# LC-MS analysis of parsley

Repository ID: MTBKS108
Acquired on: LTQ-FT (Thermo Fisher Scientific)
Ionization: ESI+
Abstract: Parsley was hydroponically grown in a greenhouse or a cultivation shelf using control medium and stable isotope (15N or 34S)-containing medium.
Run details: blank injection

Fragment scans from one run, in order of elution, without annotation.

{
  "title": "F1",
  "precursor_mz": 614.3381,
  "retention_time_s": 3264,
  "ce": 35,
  "mz": [177.1503,191.9447,224.2372,240.1587,286.9407,321.7798,347.2310,357.2747,389.1508,487.7256,497.5884,527.9277,539.4273,544.6633,552.1629,554.1357,556.0695,559.6451,568.0235,570.6544,572.7095,573.3673,578.1736,585.7766,586.8021,595.9478,597.3798,605.1020],
  "height": [0.06,0.23,0.11,0.14,0.07,0.10,0.08,0.13,0.05,0.16,0.24,0.08,0.17,0.16,0.11,0.08,0.54,0.32,0.28,0.35,0.46,0.11,0.12,0.69,0.09,0.53,1.00,0.69]
}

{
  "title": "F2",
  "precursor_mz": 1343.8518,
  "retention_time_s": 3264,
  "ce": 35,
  "mz": [1299.5884,1307.4421],
  "height": [1.00,0.32]
}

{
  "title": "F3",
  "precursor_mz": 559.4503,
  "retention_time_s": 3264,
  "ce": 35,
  "mz": [346.1506,389.2917,425.3337,428.7505,456.3439,467.8215,475.9692,500.2963,501.4315,513.1131,518.0636,521.5569,523.5200,531.2269,535.7719,541.0454,541.7131,542.6744,546.8395,550.8898],
  "height": [0.10,0.08,0.03,0.14,0.07,0.05,0.03,0.07,0.10,0.10,0.46,0.08,0.21,0.19,0.11,1.00,0.05,0.06,0.11,0.16]
}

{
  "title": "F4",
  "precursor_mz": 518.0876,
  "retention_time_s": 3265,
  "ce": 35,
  "mz": [163.0423,262.9985,347.2918,363.3590,364.2955,385.4691,406.3419,415.1888,421.2053,423.3503,429.4581,432.8846,436.8026,458.2568,471.4782,476.6974,477.4250,480.8969,482.1193,483.5206,489.9444,494.3836,499.3047,500.3366,501.3325,515.2681],
  "height": [0.04,0.08,0.10,0.15,0.06,0.03,0.03,0.05,0.04,0.03,0.16,0.03,0.04,0.04,0.12,0.12,0.22,0.03,0.21,0.05,0.06,0.04,1.00,0.64,0.06,0.17]
}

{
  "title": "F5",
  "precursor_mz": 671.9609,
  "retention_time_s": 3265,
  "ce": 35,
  "mz": [233.1112,254.2995,313.0937,350.9271,413.2079,439.8827,445.4025,463.2290,464.2107,471.7092,518.1806,523.0747,541.6985,559.5728,567.2618,579.9214,584.8044,587.7440,600.8603,602.5040,625.3192,631.7927,635.9766,636.8810,643.0297,653.4200,654.5043,663.1711],
  "height": [0.16,0.16,0.20,0.07,0.14,0.11,0.29,0.28,0.12,0.05,0.48,0.10,0.44,0.22,0.86,0.44,0.18,0.12,0.05,0.20,0.42,0.22,0.17,0.66,0.86,0.68,1.00,0.31]
}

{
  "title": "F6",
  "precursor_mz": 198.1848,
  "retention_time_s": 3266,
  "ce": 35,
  "mz": [67.0175,69.0482,70.9447,72.0318,79.0146,80.9909,83.0148,85.0437,86.1049,93.0760,95.0233,96.9192,98.9378,100.1091,105.0283,107.0877,109.0595,109.9944,111.0338,114.0828,121.0193,125.1223,128.0513,135.0717,139.1443,157.0582,163.1610,180.1524],
  "height": [0.16,0.50,0.10,0.20,0.25,0.73,1.00,0.11,0.22,0.48,0.47,0.97,0.06,0.34,0.07,0.52,0.15,0.05,0.37,0.37,0.49,0.25,0.36,0.14,0.08,0.47,0.13,0.31]
}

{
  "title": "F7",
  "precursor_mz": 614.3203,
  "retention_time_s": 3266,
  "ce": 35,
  "mz": [208.7757,269.2255,296.9313,340.2645,369.3113,376.2700,382.9556,410.9700,459.2985,489.9485,510.1771,518.1392,525.5135,528.1133,549.9874,552.8318,567.6292,569.5997,571.6218,572.8769,578.2139,587.3003,588.7242,595.4045,596.2479,597.1831,601.2173,604.9387],
  "height": [0.05,0.12,0.15,0.11,0.09,0.07,0.07,0.06,0.16,0.09,0.07,0.07,0.11,0.10,0.06,0.08,0.06,0.10,0.08,0.31,0.07,0.06,0.09,1.00,0.62,0.08,0.17,0.15]
}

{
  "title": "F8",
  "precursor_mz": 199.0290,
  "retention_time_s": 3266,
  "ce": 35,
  "mz": [67.0123,68.9658,70.9940,72.0494,78.9653,81.0485,82.9347,86.0199,92.9755,95.1018,96.9413,98.0361,100.0395,106.9549,109.0884,110.0812,110.9533,114.0388,121.0187,125.0254,128.0755,135.1465,139.0754,142.1663,156.2002,157.9128,163.1990,180.1440],
  "height": [0.04,0.12,0.02,0.05,0.04,0.12,0.30,0.04,0.10,0.12,0.28,0.03,0.06,0.13,0.03,0.03,0.10,0.08,0.15,0.06,0.09,0.04,0.03,0.03,0.03,1.00,0.04,0.06]
}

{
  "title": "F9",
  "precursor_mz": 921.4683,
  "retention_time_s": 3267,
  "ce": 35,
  "mz": [327.0842,376.9726,610.5468,614.1523,677.7701,679.1179,790.1096,829.3871,852.8654,858.9523,885.6215,890.2213,901.3367,902.9723,903.6609,907.0533],
  "height": [0.04,0.10,0.07,0.12,0.04,0.27,0.39,0.15,0.24,0.40,0.10,0.25,0.10,1.00,0.10,0.10]
}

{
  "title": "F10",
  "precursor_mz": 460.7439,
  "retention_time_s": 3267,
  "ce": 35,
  "mz": [133.9408,221.0453,286.3297,293.3246,309.8510,321.3368,323.0292,346.3378,363.4121,380.1287,382.9656,388.2827,397.3640,398.2480,399.3000,414.3347,415.1247,415.8741,417.9274,419.0820,420.0932,424.7764,432.7470,438.3625,440.0787,442.2998,443.2089,444.2941],
  "height": [0.05,0.05,0.05,0.06,0.22,0.04,0.04,0.20,0.06,0.04,0.18,0.05,0.06,0.16,0.05,0.52,0.18,0.05,0.06,0.71,0.21,0.12,0.16,0.15,0.04,0.81,1.00,0.04]
}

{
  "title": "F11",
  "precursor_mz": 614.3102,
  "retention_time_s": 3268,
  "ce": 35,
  "mz": [176.8800,259.1072,270.0776,316.0934,330.3139,371.3276,375.3763,376.1897,381.3348,386.4037,405.1541,422.3813,483.4761,512.1982,528.1711,532.2404,562.4133,567.9280,569.1865,569.9651,570.7315,573.1334,581.9913,592.7285,594.3539,595.8275,596.7806,602.7084],
  "height": [0.08,0.07,0.14,0.09,0.10,0.06,0.16,0.06,0.09,0.15,0.13,0.24,0.14,0.15,0.14,0.19,0.43,0.14,1.00,0.50,0.11,0.19,0.53,0.57,0.18,0.88,0.44,0.09]
}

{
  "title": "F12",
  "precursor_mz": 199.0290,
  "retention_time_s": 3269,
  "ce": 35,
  "mz": [67.0674,68.9943,70.9589,72.0791,78.9678,81.0726,83.0429,84.0290,86.1061,93.1090,95.0576,97.0047,100.1156,107.0886,109.0486,111.1105,113.9598,121.0560,125.0423,128.0897,134.9864,139.1001,142.1567,156.1048,157.9807,163.2049,180.1884,181.0764],
  "height": [0.06,0.14,0.04,0.04,0.05,0.12,0.26,0.03,0.05,0.11,0.15,0.24,0.10,0.14,0.04,0.14,0.06,0.15,0.06,0.09,0.03,0.03,0.03,0.04,1.00,0.04,0.05,0.07]
}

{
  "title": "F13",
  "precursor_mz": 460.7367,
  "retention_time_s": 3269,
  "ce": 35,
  "mz": [209.0564,225.2367,243.9848,265.8530,272.9022,293.0018,309.2206,310.3101,360.2766,362.3279,369.2927,372.4243,378.6932,396.4525,397.2875,398.1509,400.4580,405.7316,414.2082,415.9895,417.1593,419.3787,420.1793,422.7578,442.3409,443.3344,446.8716,452.9251],
  "height": [0.08,0.18,0.19,0.11,0.09,0.20,0.16,0.75,0.09,0.19,0.09,0.08,0.09,0.07,0.07,0.25,0.08,0.14,0.67,0.16,0.34,0.73,0.18,0.11,1.00,0.46,0.13,0.16]
}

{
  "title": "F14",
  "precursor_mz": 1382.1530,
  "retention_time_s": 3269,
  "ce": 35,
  "mz": [1237.9124,1319.8740,1376.2865],
  "height": [1.00,0.62,0.94]
}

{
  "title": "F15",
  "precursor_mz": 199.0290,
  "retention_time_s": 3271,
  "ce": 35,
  "mz": [67.0167,68.9529,70.9541,72.0297,79.0411,80.9339,83.0321,84.0662,92.9939,94.0162,95.0408,97.0722,98.0213,100.0678,106.9535,111.0195,114.0963,121.0374,124.1331,125.0752,128.0857,135.0482,139.0928,158.0294,163.1066,171.0046,181.2177],
  "height": [0.03,0.12,0.03,0.03,0.05,0.12,0.22,0.03,0.13,0.02,0.09,0.19,0.02,0.09,0.12,0.09,0.05,0.10,0.02,0.06,0.07,0.04,0.02,1.00,0.04,0.03,0.06]
}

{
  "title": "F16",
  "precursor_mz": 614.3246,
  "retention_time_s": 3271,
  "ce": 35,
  "mz": [233.2214,314.9827,322.7236,383.3723,389.2153,401.7646,422.4641,443.2300,469.1321,508.2459,510.0579,539.1852,539.8333,549.7575,554.0471,567.8436,568.7359,570.6296,571.3689,572.3481,573.5630,578.1450,584.9224,590.9892,593.3680,595.4501,596.4223,597.5206],
  "height": [0.10,0.07,0.08,0.10,0.19,0.12,0.06,0.09,0.12,0.09,0.26,0.11,0.21,0.16,0.10,1.00,0.13,0.26,0.10,0.12,0.17,0.10,0.25,0.08,0.63,0.56,0.74,0.32]
}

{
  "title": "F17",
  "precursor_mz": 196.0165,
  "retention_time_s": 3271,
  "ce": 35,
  "mz": [80.9966,89.0098,110.1198,133.0189,134.9227,138.0192,138.9875,151.0957,151.9451,154.8237,160.0097,167.9913,172.9580,177.1316,178.1237,184.2059],
  "height": [0.02,0.04,0.03,0.05,0.02,1.00,0.21,0.09,0.06,0.98,0.03,0.02,0.03,0.12,0.08,0.11]
}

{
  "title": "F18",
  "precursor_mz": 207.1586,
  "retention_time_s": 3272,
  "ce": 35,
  "mz": [88.9852,107.0229,118.9632,133.0643,145.0481,151.0034,161.0808,165.0244,165.9489,179.1921,185.8424,189.1863],
  "height": [0.23,0.02,0.02,0.53,0.34,1.00,0.04,0.02,0.14,0.04,0.02,0.11]
}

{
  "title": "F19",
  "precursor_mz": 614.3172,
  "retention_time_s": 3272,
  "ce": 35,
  "mz": [181.8693,315.0428,362.9971,369.1965,406.2227,459.3541,463.0752,508.9034,513.8121,519.1405,527.2453,538.3252,541.7707,550.1810,553.5317,555.3701,567.8896,568.6369,570.6772,572.8206,578.0254,579.0375,586.7842,593.3333,595.5973,596.8093,597.5662,604.9703],
  "height": [0.11,0.09,0.24,0.07,0.35,0.35,0.15,0.09,0.22,0.08,0.07,0.26,0.20,0.59,0.09,0.27,1.00,0.22,0.08,0.31,0.16,0.39,0.11,0.41,0.29,0.43,0.30,0.13]
}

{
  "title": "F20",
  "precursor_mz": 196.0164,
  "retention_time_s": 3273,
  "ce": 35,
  "mz": [110.0920,132.9016,137.0734,138.0765,139.1092,151.0392,152.0518,153.0838,154.9288,161.2089,167.0823,172.8497,177.1091,178.1306,184.1972],
  "height": [0.03,0.04,0.04,0.71,0.09,0.02,0.08,0.02,1.00,0.02,0.03,0.04,0.06,0.08,0.13]
}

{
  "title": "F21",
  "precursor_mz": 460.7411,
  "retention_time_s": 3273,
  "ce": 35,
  "mz": [153.1617,220.1602,255.2119,306.2638,310.3346,317.2908,324.8519,335.1990,341.0825,355.0202,358.3991,368.1053,370.7341,397.1367,398.3372,400.2007,401.6971,405.1201,414.1149,415.0936,417.1172,419.1225,420.0177,424.0034,425.2714,430.6659,443.2669,451.0460],
  "height": [0.05,0.10,0.09,0.06,0.13,0.05,0.05,0.05,0.07,0.24,0.04,0.07,0.05,0.05,0.05,0.12,0.06,0.07,0.32,0.04,0.16,1.00,0.29,0.15,0.09,0.04,0.62,0.04]
}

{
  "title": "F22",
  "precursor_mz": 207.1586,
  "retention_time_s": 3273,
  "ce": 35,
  "mz": [88.9823,119.1268,123.0410,133.0673,145.1050,149.1939,151.0384,161.1361,165.1597,165.9465,179.1778,189.1201,190.9370],
  "height": [0.27,0.05,0.03,0.66,0.42,0.02,1.00,0.06,0.03,0.09,0.03,0.15,0.03]
}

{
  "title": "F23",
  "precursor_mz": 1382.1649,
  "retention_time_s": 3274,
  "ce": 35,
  "mz": [1341.4937,1364.3245],
  "height": [1.00,0.40]
}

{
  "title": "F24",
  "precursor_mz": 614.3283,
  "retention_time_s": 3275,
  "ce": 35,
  "mz": [201.0686,205.2546,217.1830,219.0333,225.8225,286.2864,287.2384,309.2682,313.3356,387.3762,399.3935,461.5261,471.5224,505.7271,519.5895,522.0414,552.1180,553.9538,555.2750,558.4332,568.1339,572.9782,575.4432,585.8293,592.8865,596.0793,596.9660,597.8090],
  "height": [0.10,0.07,0.06,0.09,0.14,0.11,0.08,0.28,0.13,0.18,0.06,0.15,0.08,0.10,0.16,0.13,0.09,0.06,0.14,0.16,0.28,0.35,0.16,0.08,0.33,1.00,0.08,0.49]
}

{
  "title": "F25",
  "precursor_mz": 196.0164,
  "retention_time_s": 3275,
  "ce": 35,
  "mz": [89.0703,110.0312,133.0716,135.0801,138.0049,139.0003,150.9842,152.0334,154.9489,172.8493,177.1127,178.1228],
  "height": [0.03,0.04,0.03,0.03,1.00,0.13,0.08,0.13,0.98,0.03,0.08,0.12]
}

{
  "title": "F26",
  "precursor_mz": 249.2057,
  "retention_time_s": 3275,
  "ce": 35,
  "mz": [100.9177,114.8980,117.0915,173.0433,175.0197,203.1357,208.0515,231.1228],
  "height": [0.05,0.33,0.08,1.00,0.07,0.03,0.02,0.09]
}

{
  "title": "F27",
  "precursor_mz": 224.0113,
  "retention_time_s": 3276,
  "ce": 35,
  "mz": [152.1899,153.1288,165.0117,179.9850,182.9653,200.8603,205.0907,207.0574,208.1402,209.0235],
  "height": [0.04,0.07,0.03,0.02,1.00,0.09,0.03,0.18,0.12,0.03]
}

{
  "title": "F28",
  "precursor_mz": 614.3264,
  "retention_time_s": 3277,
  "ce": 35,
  "mz": [265.0736,354.3065,368.9722,401.8098,412.9219,422.3154,424.4884,437.8088,470.3405,484.0861,494.0383,511.9033,514.0546,518.0705,521.4653,551.2764,554.6170,555.2454,556.0862,568.2277,572.9478,585.7456,591.2323,595.8112,597.0816,599.0223,603.4119,604.0191],
  "height": [0.11,0.03,0.05,0.03,0.08,0.03,0.04,0.04,0.07,0.05,0.10,0.04,0.11,0.08,0.03,0.05,0.04,0.07,0.08,0.17,0.03,0.13,0.24,1.00,0.26,0.06,0.11,0.35]
}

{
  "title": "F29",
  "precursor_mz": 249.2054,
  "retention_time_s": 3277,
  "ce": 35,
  "mz": [100.9841,115.0648,116.9503,132.9321,172.9904,174.8200,191.2395,193.0659,203.0774,208.0411,220.9899,231.1048],
  "height": [0.04,0.22,0.14,0.02,1.00,0.09,0.02,0.05,0.05,0.03,0.02,0.17]
}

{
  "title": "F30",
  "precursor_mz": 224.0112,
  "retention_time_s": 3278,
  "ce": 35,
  "mz": [152.0620,153.1127,165.0254,182.9164,203.0354,205.0353,206.0598,207.1055,208.0567,209.0632],
  "height": [0.05,0.06,0.03,1.00,0.04,0.04,0.06,0.24,0.12,0.03]
}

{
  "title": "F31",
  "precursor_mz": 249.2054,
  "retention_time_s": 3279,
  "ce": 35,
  "mz": [101.0525,114.9622,116.9443,172.9922,175.0627,193.0784,207.9722,231.1622],
  "height": [0.05,0.27,0.10,1.00,0.12,0.05,0.07,0.11]
}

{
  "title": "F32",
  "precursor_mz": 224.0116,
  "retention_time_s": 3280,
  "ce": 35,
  "mz": [152.1830,153.1224,165.0413,182.8857,200.9466,205.1699,206.0978,207.1874,208.1501,209.2460],
  "height": [0.04,0.07,0.03,1.00,0.05,0.06,0.06,0.21,0.09,0.02]
}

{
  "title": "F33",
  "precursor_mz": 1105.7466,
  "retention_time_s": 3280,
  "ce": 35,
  "mz": [883.6565,1042.4451,1047.2506,1050.7797,1068.3333,1085.6738,1089.8400],
  "height": [0.72,1.00,0.13,0.32,0.15,0.36,0.62]
}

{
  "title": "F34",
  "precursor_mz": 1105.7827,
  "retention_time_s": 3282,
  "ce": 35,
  "mz": [1027.1587,1070.4091],
  "height": [0.51,1.00]
}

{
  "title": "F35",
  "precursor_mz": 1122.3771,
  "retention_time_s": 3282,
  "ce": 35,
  "mz": [533.7917,567.2308,758.1082,767.0742,778.4546,790.1268,857.9664,878.1498,879.0093,890.0447,891.0922,970.2500,990.0583,991.3154,1008.5231,1076.6240,1103.6479,1108.9526],
  "height": [0.03,0.03,0.02,0.03,0.09,0.03,0.06,0.21,0.05,0.22,0.10,0.04,1.00,0.19,0.02,0.02,0.03,0.05]
}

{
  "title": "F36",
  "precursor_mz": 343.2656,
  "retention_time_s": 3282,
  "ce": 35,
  "mz": [297.2062,301.9768,307.2964,314.3595,325.3017],
  "height": [0.02,0.03,0.06,0.39,1.00]
}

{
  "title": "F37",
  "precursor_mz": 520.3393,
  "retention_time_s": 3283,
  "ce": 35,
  "mz": [281.0893,282.8854,292.1219,312.7735,369.6652,397.3899,402.3851,417.3323,422.2588,424.0045,464.7665,473.7947,475.5484,477.0945,478.8401,484.1541,485.4724,496.3607,501.5464,502.3358,503.1692,503.9827,506.8877,511.8876,515.4191],
  "height": [0.04,0.08,0.07,0.15,0.25,0.10,0.14,0.07,0.11,0.03,0.10,0.06,0.27,0.02,0.19,0.09,0.05,0.12,0.33,0.41,1.00,0.11,0.29,0.41,0.15]
}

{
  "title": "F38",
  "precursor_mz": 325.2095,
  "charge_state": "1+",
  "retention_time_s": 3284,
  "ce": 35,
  "mz": [212.1510,213.2094,268.1709,269.2097,307.1299],
  "height": [0.03,0.03,0.74,1.00,0.10]
}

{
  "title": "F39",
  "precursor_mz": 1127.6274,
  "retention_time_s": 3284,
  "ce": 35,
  "mz": [1067.3929,1084.5680,1099.8699,1109.8741],
  "height": [0.56,0.50,1.00,0.18]
}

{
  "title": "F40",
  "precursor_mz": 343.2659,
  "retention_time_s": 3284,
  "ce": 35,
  "mz": [175.1790,269.2364,301.2320,301.9992,307.3605,325.3326],
  "height": [0.03,0.02,0.03,0.05,0.04,1.00]
}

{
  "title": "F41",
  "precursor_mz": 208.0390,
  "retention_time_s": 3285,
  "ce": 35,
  "mz": [90.1212,134.1002,137.8558,146.1140,151.0494,151.9944,166.9252,185.0035,186.8064,190.1262,193.1304],
  "height": [0.04,0.02,0.10,0.07,0.07,0.15,1.00,0.36,0.03,0.06,0.02]
}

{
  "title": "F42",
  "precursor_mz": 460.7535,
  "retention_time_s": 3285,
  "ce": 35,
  "mz": [177.1107,197.0715,220.9559,266.0641,283.2298,309.9028,324.0789,326.6671,334.6737,344.8239,349.1833,373.2989,376.8037,388.4317,397.3805,398.4872,401.4341,405.4253,413.9247,417.0786,417.7269,419.2538,420.0337,424.8314,437.9975,442.2253,443.0106,448.8783],
  "height": [0.11,0.09,0.13,0.24,0.10,0.78,0.10,0.14,0.11,0.10,0.26,0.09,0.19,0.14,0.28,0.25,0.16,0.18,0.25,0.14,0.43,0.84,0.33,0.15,0.13,1.00,0.80,0.13]
}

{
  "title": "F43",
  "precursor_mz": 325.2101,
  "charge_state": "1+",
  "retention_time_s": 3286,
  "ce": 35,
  "mz": [212.0854,213.1218,268.1794,269.1909,307.1592],
  "height": [0.04,0.03,0.86,1.00,0.07]
}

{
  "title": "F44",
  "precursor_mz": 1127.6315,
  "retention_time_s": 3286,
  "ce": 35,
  "mz": [1014.4918,1056.7388,1109.1084],
  "height": [1.00,0.20,0.64]
}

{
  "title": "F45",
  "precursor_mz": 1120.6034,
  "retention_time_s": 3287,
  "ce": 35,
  "mz": [879.1969,970.2408,989.9877,1075.5952,1101.7542,1103.2686],
  "height": [0.47,0.34,0.98,0.67,1.00,0.32]
}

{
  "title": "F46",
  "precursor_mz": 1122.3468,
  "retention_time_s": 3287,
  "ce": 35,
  "mz": [666.1343,678.9971,765.9281,766.8663,767.8759,778.1157,778.9777,858.1112,878.0494,879.1494,880.0275,890.2019,891.2361,970.0167,971.2323,990.1370,991.1416,1024.7695,1104.6193],
  "height": [0.05,0.04,0.03,0.03,0.04,0.11,0.02,0.05,0.14,0.07,0.03,0.26,0.06,0.04,0.04,1.00,0.14,0.02,0.02]
}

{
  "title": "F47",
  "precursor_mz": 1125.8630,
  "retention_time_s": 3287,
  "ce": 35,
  "mz": [470.0467,518.3474,858.7745,1040.7610,1087.7405],
  "height": [0.95,0.37,1.00,0.39,0.59]
}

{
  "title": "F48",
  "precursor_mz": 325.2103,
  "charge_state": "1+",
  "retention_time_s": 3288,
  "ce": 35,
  "mz": [211.8808,268.1880,269.1643,307.2802],
  "height": [0.03,0.91,1.00,0.06]
}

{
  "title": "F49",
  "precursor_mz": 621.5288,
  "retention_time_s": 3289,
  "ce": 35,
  "mz": [233.0143,250.8242,255.1821,313.2774,370.4086,419.3146,447.3669,475.2089,525.3222,526.4620,527.2451,555.0268,557.1609,558.2457,563.1793,573.8030,575.1105,578.8292,579.9370,581.0886,585.2180,585.9892,593.3156,597.4669,601.4252,602.7846,604.0324,612.6497],
  "height": [0.12,0.03,0.16,0.40,0.20,0.12,0.23,0.12,0.09,0.06,0.06,0.07,0.17,0.26,0.12,0.04,0.48,0.04,0.19,0.24,0.06,0.03,0.06,0.04,0.25,0.70,1.00,0.10]
}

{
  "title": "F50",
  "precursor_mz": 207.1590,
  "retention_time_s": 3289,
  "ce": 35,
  "mz": [89.0486,133.0880,136.9144,145.0888,149.1947,151.1011,161.0254,163.0728,165.9538,178.9673,189.1936],
  "height": [0.14,0.51,0.03,0.33,0.04,1.00,0.03,0.03,0.16,0.02,0.16]
}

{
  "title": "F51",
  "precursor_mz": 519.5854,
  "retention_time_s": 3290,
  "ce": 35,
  "mz": [164.9699,302.3104,302.9313,348.0613,351.1754,385.4382,389.7482,429.4789,433.5197,449.9191,452.0934,455.2189,473.4443,474.0610,474.9619,482.0120,483.4426,488.8481,490.0643,497.1789,499.7678,501.2740,502.1913,503.2811,509.4655,510.5056,511.3190,515.0112],
  "height": [0.10,0.06,0.04,0.09,0.10,0.06,0.07,0.05,0.17,0.08,0.04,0.21,0.24,0.15,0.08,0.07,0.30,0.04,0.17,0.31,0.18,1.00,0.16,0.21,0.05,0.08,0.06,0.11]
}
